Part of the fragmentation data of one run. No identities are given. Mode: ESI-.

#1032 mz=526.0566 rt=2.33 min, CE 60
large [over 20%]: 133.0297, 359.4653, 291.0547, 126.2591, 205.3230, 139.4549, 156.5316, 142.3105, 94.2441, 64.9269, 53.1969, 56.4120, 50.4022

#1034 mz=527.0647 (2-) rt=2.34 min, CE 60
large [over 20%]: 300.9993, 289.0724, 343.0099, 275.0203, 123.0453, 109.0296, 421.0416, 299.0201, 137.0244, 315.0154, 125.0246 | medium [5 to 20%]: 229.0143, 245.0820, 299.9916, 151.0401, 145.0297, 257.0097, 203.0355, 159.0452, 382.0255, 203.0718, 173.0245, 185.0247, 201.0199, 249.0399, 245.0083, 231.0303, 121.0296, 175.0408, 258.0166, 187.0405, 117.0349, 163.0406, 83.0139, 205.0511, 149.0251

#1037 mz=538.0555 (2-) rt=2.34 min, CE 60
large [over 20%]: 300.9996, 275.0199, 299.0190, 137.0247, 322.9816, 229.0143, 311.0541, 123.0452, 145.0297, 201.0199, 299.9905, 91.4601, 109.0296 | medium [5 to 20%]: 289.0713, 125.0245, 161.0244, 151.0401, 122.0378, 108.0214, 282.0111, 228.0046, 245.0821, 425.6572, 276.0229, 97.0294, 89.6282, 202.0262, 117.0344, 99.7933, 91.4673, 79.4577, 81.1899, 80.9594

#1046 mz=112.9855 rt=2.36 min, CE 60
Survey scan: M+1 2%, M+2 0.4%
large [over 20%]: 68.9958

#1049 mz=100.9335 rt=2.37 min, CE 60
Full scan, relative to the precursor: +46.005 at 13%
large [over 20%]: 100.9337 | medium [5 to 20%]: 83.9310 | small [up to 5%]: 73.0294, 57.0345, 70.0080

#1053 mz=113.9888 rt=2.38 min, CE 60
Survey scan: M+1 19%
large [over 20%]: 68.9958, 69.9992 | small [up to 5%]: 113.9889

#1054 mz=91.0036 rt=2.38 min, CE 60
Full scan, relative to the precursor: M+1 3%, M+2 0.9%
large [over 20%]: 85.9855, 83.6399

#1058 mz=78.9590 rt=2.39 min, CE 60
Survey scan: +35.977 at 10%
large [over 20%]: 78.9591 | small [up to 5%]: 62.9641

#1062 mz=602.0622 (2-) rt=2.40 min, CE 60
large [over 20%]: 300.9989, 249.0411, 137.0240, 125.0250, 289.0717, 275.0208, 229.0128, 467.0307, 623.2341, 151.0405, 513.7171, 109.0294, 203.0353, 298.9852, 117.0354, 131.5419, 169.3041, 88.5683

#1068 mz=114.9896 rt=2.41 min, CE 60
large [over 20%]: 68.9958, 97.9314 | medium [5 to 20%]: 78.9592 | small [up to 5%]: 69.9992

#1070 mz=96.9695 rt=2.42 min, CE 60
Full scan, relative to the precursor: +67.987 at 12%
large [over 20%]: 78.9591 | medium [5 to 20%]: 96.9697

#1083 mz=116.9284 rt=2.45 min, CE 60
large [over 20%]: 116.9286, 99.9259

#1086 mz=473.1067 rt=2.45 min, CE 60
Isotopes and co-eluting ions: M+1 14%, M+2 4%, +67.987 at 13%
large [over 20%]: 78.9592, 96.9697 | small [up to 5%]: 223.7746, 227.0802

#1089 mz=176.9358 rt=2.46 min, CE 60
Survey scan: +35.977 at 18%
large [over 20%]: 78.9591 | medium [5 to 20%]: 158.9255, 176.9361

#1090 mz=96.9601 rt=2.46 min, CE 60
large [over 20%]: 78.9591 | small [up to 5%]: 96.9602

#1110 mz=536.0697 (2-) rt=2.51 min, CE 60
large [over 20%]: 300.9991 | medium [5 to 20%]: 275.0203, 249.0403, 145.0296, 201.0189, 229.0138, 203.0351, 207.4100, 459.0836, 468.9292, 791.2805, 109.0295, 193.2143, 442.8994, 177.2530, 225.6425, 253.9487, 91.4598, 257.0083, 136.4496, 163.0394, 140.0912 | small [up to 5%]: 101.9871

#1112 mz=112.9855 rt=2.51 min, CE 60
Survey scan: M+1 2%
large [over 20%]: 68.9958 | small [up to 5%]: 112.9857

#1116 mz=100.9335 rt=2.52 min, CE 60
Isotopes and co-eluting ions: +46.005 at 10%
large [over 20%]: 100.9337 | medium [5 to 20%]: 83.9310 | small [up to 5%]: 73.0295, 57.0347, 59.0139

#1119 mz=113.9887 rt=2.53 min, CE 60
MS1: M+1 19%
large [over 20%]: 68.9958, 69.9992 | small [up to 5%]: 113.9890

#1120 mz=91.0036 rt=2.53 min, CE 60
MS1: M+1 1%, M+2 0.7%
large [over 20%]: 86.5763, 79.0202, 66.8852, 66.4307, 67.5001, 64.4184

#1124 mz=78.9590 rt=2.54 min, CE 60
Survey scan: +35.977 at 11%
large [over 20%]: 78.9591 | small [up to 5%]: 62.9641

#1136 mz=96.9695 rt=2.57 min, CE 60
large [over 20%]: 78.9591 | medium [5 to 20%]: 96.9697

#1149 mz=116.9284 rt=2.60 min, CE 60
large [over 20%]: 116.9286, 99.9259 | small [up to 5%]: 73.0295

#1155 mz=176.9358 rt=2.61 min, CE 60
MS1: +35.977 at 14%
large [over 20%]: 78.9591 | medium [5 to 20%]: 158.9256, 176.9362

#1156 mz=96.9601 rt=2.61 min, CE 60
large [over 20%]: 78.9591 | small [up to 5%]: 96.9602

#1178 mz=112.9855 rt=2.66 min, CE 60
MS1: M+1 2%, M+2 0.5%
large [over 20%]: 68.9958 | small [up to 5%]: 112.9857

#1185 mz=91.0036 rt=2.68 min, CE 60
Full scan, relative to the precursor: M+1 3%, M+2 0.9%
large [over 20%]: 82.4494, 78.4930

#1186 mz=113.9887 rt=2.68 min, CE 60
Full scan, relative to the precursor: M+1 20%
large [over 20%]: 68.9958, 69.9992 | small [up to 5%]: 113.9890

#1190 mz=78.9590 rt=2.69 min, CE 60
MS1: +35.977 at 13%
large [over 20%]: 78.9591 | small [up to 5%]: 62.9642

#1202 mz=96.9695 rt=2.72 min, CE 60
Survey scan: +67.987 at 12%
large [over 20%]: 78.9591 | medium [5 to 20%]: 96.9697

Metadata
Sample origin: Quercus ilex
Instrument: Thermo Q Exactive Orbitrap
Study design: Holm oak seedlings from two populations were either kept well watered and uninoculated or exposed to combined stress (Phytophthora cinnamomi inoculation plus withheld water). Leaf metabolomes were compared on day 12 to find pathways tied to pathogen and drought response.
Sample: treatment: control (watered, not inoculated); method: negative mode; time: day 12; material: leaf; chromatography: Reversed phase; ACQUITY UPLC BEH C18 (100 x 2.1mm,1.7um)
Dataset: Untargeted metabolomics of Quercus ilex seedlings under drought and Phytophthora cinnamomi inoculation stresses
